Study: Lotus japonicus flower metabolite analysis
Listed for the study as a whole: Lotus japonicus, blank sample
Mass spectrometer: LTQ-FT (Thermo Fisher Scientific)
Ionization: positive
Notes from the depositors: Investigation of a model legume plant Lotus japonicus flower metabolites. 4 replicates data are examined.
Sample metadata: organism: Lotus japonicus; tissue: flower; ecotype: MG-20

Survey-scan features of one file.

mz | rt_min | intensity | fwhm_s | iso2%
829.241 | 20.58 | 9.5e5 | 7 | 10
264.144 | 20.58 | 2.6e5 | 6 | -
260.114 | 20.59 | 2.4e5 | 3 | -
556.239 | 20.63 | 3.8e5 | 7 | -
521.202 | 20.63 | 1.8e5 | 7 | -
294.264 | 20.63 | 1.8e5 | 28 | -
456.208 | 20.64 | 2.1e5 | 7 | -
433.284 | 20.70 | 1.7e5 | 7 | -
420.180 | 20.73 | 2.9e5 | 20 | -
432.280 | 20.73 | 6.8e5 | 9 | -
460.312 | 20.73 | 2.4e5 | 8 | -
207.159 | 20.75 | 1.9e5 | 3 | -
365.155 | 20.75 | 4.1e5 | 9 | -
404.228 | 20.78 | 4.1e5 | 7 | -
843.257 | 20.79 | 2.6e5 | 9 | 14
260.112 | 20.81 | 3.0e5 | 3 | -
406.207 | 20.81 | 2.5e5 | 7 | -
344.135 | 20.87 | 2.9e5 | 3 | -
260.114 | 20.90 | 2.6e5 | 3 | -
556.239 | 20.92 | 2.2e5 | 6 | -
755.303 | 20.98 | 2.8e5 | 5 | -
344.228 | 20.99 | 2.2e5 | 3 | -
217.097 | 21.02 | 6.5e5 | 6 | -
943.299 | 21.05 | 2.8e5 | 6 | 14
564.219 | 21.10 | 1.7e6 | 7 | 3
843.257 | 21.13 | 1.6e5 | 8 | -
294.264 | 21.14 | 1.9e5 | 36 | -
608.209 | 21.14 | 1.8e6 | 6 | 4
727.209 | 21.14 | 4.1e5 | 9 | -
370.111 | 21.15 | 8.9e5 | 6 | -
955.332 | 21.16 | 2.1e5 | 5 | -
348.129 | 21.17 | 9.8e5 | 9 | -
712.278 | 21.17 | 7.0e5 | 7 | -
717.233 | 21.17 | 2.3e5 | 8 | -
365.155 | 21.19 | 3.5e6 | 9 | 2
393.187 | 21.19 | 1.9e5 | 9 | -
807.341 | 21.25 | 2.1e5 | 5 | -
460.218 | 21.28 | 1.1e6 | 7 | -
300.200 | 21.35 | 3.7e5 | 3 | -
963.196 | 21.35 | 1.6e5 | 18 | -
481.097 | 21.38 | 4.5e6 | 24 | -
961.190 | 21.38 | 1.1e6 | 18 | -
476.307 | 21.40 | 2.6e5 | 8 | -
294.264 | 21.43 | 2.5e5 | 4 | -
260.112 | 21.46 | 2.3e5 | 4 | -
365.156 | 21.50 | 1.6e5 | 6 | -
481.089 | 21.56 | 2.7e5 | 10 | -
1441.283 | 21.56 | 1.7e5 | 9 | -
1091.253 | 21.64 | 2.4e5 | 7 | 21
294.264 | 21.64 | 1.7e5 | 25 | -
611.161 | 21.65 | 1.1e6 | 8 | 5
240.179 | 21.67 | 2.0e5 | 3 | -
370.171 | 21.67 | 1.7e5 | 8 | -
240.181 | 21.71 | 1.7e5 | 3 | -
480.169 | 21.78 | 5.2e5 | 6 | 4
657.167 | 21.79 | 2.9e5 | 9 | -
460.240 | 21.82 | 1.6e5 | 7 | -
271.186 | 21.93 | 1.6e5 | 3 | -
240.180 | 21.94 | 1.8e5 | 3 | -
294.264 | 21.96 | 1.7e5 | 13 | -
630.246 | 21.99 | 2.9e5 | 5 | -
240.181 | 22.03 | 2.3e5 | 3 | -
463.124 | 22.03 | 1.5e5 | 7 | -
642.204 | 22.05 | 2.5e5 | 7 | -
625.177 | 22.05 | 1.6e5 | 7 | -
284.206 | 22.06 | 3.0e5 | 3 | -
666.234 | 22.08 | 1.5e5 | 7 | -
480.169 | 22.13 | 5.8e5 | 7 | 3
422.202 | 22.13 | 2.3e5 | 7 | -
284.208 | 22.18 | 2.8e5 | 2 | -
294.264 | 22.23 | 2.6e5 | 10 | -
1270.335 | 22.23 | 2.0e5 | 6 | 24
260.115 | 22.25 | 2.1e5 | 4 | -
627.156 | 22.25 | 2.7e6 | 7 | 5
1253.308 | 22.25 | 3.2e5 | 5 | 24
1221.318 | 22.28 | 2.2e5 | 7 | 24
595.166 | 22.32 | 2.8e6 | 9 | 4
1076.291 | 22.34 | 2.0e5 | 8 | 20
303.153 | 22.35 | 2.0e5 | 3 | -
465.103 | 22.35 | 1.7e6 | 9 | 2
300.203 | 22.37 | 3.4e5 | 4 | -
207.159 | 22.38 | 1.9e5 | 4 | -
240.179 | 22.41 | 2.3e5 | 3 | -
581.151 | 22.41 | 6.3e5 | 7 | -
260.113 | 22.47 | 2.1e5 | 3 | -
451.087 | 22.52 | 9.6e5 | 8 | -
260.115 | 22.64 | 1.8e5 | 3 | -
493.197 | 22.66 | 1.9e5 | 8 | -
294.264 | 22.66 | 1.9e5 | 30 | -
224.186 | 22.68 | 3.8e5 | 3 | -
1189.328 | 22.69 | 4.5e5 | 10 | 23
240.179 | 22.70 | 2.1e5 | 3 | -
595.166 | 22.70 | 5.7e6 | 10 | 4
260.112 | 22.78 | 2.1e5 | 3 | -
641.172 | 22.79 | 1.0e6 | 9 | 5
465.103 | 22.84 | 1.9e6 | 7 | 2
625.177 | 22.88 | 3.4e5 | 6 | -
1059.264 | 22.90 | 1.6e5 | 5 | -
249.206 | 22.93 | 2.8e5 | 3 | -
224.184 | 22.93 | 2.7e5 | 3 | -
240.182 | 22.93 | 1.5e5 | 3 | -
493.197 | 22.93 | 2.4e5 | 6 | -
344.228 | 22.94 | 1.6e5 | 3 | -
294.264 | 22.94 | 1.9e5 | 24 | -
595.166 | 22.96 | 2.9e6 | 9 | 4
1189.327 | 22.98 | 8.3e5 | 8 | 23
507.205 | 22.99 | 1.6e5 | 4 | -
1189.281 | 23.05 | 1.5e5 | 3 | -
510.219 | 23.07 | 3.8e5 | 6 | -
300.201 | 23.11 | 3.1e5 | 3 | -
741.225 | 23.20 | 4.2e5 | 6 | 9
260.112 | 23.25 | 2.1e5 | 3 | -
218.102 | 23.26 | 2.3e5 | 3 | -
565.156 | 23.26 | 1.4e6 | 8 | 4
611.161 | 23.29 | 2.4e6 | 11 | 5
1238.345 | 23.31 | 2.6e5 | 9 | 27
294.265 | 23.34 | 2.7e5 | 5 | -
300.203 | 23.38 | 2.6e5 | 5 | -
294.264 | 23.43 | 1.6e5 | 4 | -
452.206 | 23.49 | 1.7e5 | 12 | -
599.198 | 23.52 | 8.3e5 | 8 | 5
681.167 | 23.60 | 1.7e5 | 7 | -
252.089 | 23.66 | 2.4e5 | 3 | -
827.262 | 23.67 | 7.1e5 | 7 | 11
344.227 | 23.70 | 1.8e5 | 3 | -
857.273 | 23.78 | 5.4e5 | 11 | 10
294.264 | 23.85 | 2.8e5 | 39 | -
260.112 | 23.85 | 2.0e5 | 3 | -
538.229 | 23.87 | 6.3e5 | 8 | 3
503.192 | 23.89 | 7.9e5 | 8 | -
1058.426 | 23.89 | 2.6e5 | 6 | -
540.244 | 23.90 | 1.6e5 | 10 | -
260.115 | 23.99 | 2.3e5 | 3 | -
492.244 | 24.07 | 1.7e5 | 8 | -
300.201 | 24.11 | 3.5e5 | 3 | -
294.264 | 24.15 | 2.3e5 | 4 | -
260.113 | 24.25 | 2.0e5 | 3 | -
579.171 | 24.25 | 7.3e6 | 12 | 4
1159.345 | 24.25 | 1.7e5 | 12 | -
300.202 | 24.28 | 2.5e5 | 3 | -
1157.338 | 24.28 | 7.2e5 | 12 | -
249.205 | 24.33 | 2.3e5 | 3 | -
1073.280 | 24.36 | 7.0e5 | 6 | 17
374.144 | 24.36 | 1.5e5 | 5 | -
333.062 | 24.40 | 2.6e5 | 3 | -
260.115 | 24.40 | 2.3e5 | 3 | -
495.113 | 24.40 | 4.3e6 | 15 | 2
989.222 | 24.42 | 1.0e6 | 11 | 15
1011.204 | 24.43 | 2.2e5 | 13 | -
300.202 | 24.51 | 3.4e5 | 3 | -
294.264 | 24.57 | 2.0e5 | 11 | -
841.278 | 24.62 | 2.6e6 | 8 | 12
721.235 | 24.62 | 1.7e5 | 8 | -
260.114 | 24.63 | 2.7e5 | 3 | -
863.260 | 24.63 | 2.2e5 | 7 | -
756.273 | 24.63 | 1.8e5 | 8 | -
295.129 | 24.64 | 1.7e5 | 3 | -
240.180 | 24.75 | 2.3e5 | 3 | -
327.108 | 24.75 | 1.9e5 | 6 | -
328.109 | 24.76 | 2.5e5 | 3 | -
951.182 | 24.80 | 2.0e5 | 22 | -
929.200 | 24.83 | 6.4e5 | 13 | 16
256.177 | 24.84 | 2.6e5 | 3 | -
224.186 | 24.87 | 2.7e5 | 3 | -
465.102 | 24.87 | 5.9e6 | 19 | 2
300.203 | 24.93 | 2.3e5 | 3 | -
265.142 | 24.95 | 2.3e5 | 3 | -
444.223 | 24.95 | 1.5e5 | 9 | -
300.202 | 24.98 | 2.6e5 | 3 | -
303.052 | 25.04 | 2.5e5 | 3 | -
300.201 | 25.04 | 2.4e5 | 3 | -
240.180 | 25.11 | 1.6e5 | 3 | -
300.203 | 25.19 | 2.9e5 | 3 | -
294.264 | 25.22 | 2.0e5 | 26 | -
853.278 | 25.24 | 5.7e5 | 7 | 13
536.263 | 25.27 | 2.5e5 | 3 | -
354.176 | 25.28 | 3.5e5 | 8 | -
359.131 | 25.33 | 1.6e5 | 6 | -
294.264 | 25.37 | 1.9e5 | 8 | -
256.178 | 25.40 | 2.4e5 | 3 | -
746.309 | 25.40 | 2.3e5 | 6 | -
479.118 | 25.46 | 3.4e6 | 9 | 2
974.259 | 25.46 | 5.0e5 | 8 | 16
979.214 | 25.46 | 2.4e5 | 8 | 13
328.234 | 25.48 | 1.6e5 | 3 | -
1102.344 | 25.51 | 2.2e5 | 8 | 24
501.101 | 25.52 | 1.9e5 | 11 | -
589.192 | 25.53 | 7.3e5 | 8 | 6
624.230 | 25.53 | 5.5e5 | 9 | 5
300.200 | 25.58 | 2.5e5 | 3 | -
294.264 | 25.60 | 2.0e5 | 6 | -
644.314 | 25.80 | 5.5e5 | 8 | 5
373.222 | 25.80 | 3.3e5 | 7 | -
627.287 | 25.80 | 2.1e5 | 6 | -
465.103 | 25.81 | 2.4e6 | 8 | 1
294.264 | 25.81 | 2.1e5 | 18 | -
929.201 | 25.81 | 1.8e5 | 7 | -
1100.339 | 25.86 | 1.9e5 | 8 | 21
260.114 | 25.89 | 2.3e5 | 3 | -
479.119 | 25.89 | 1.7e6 | 7 | -
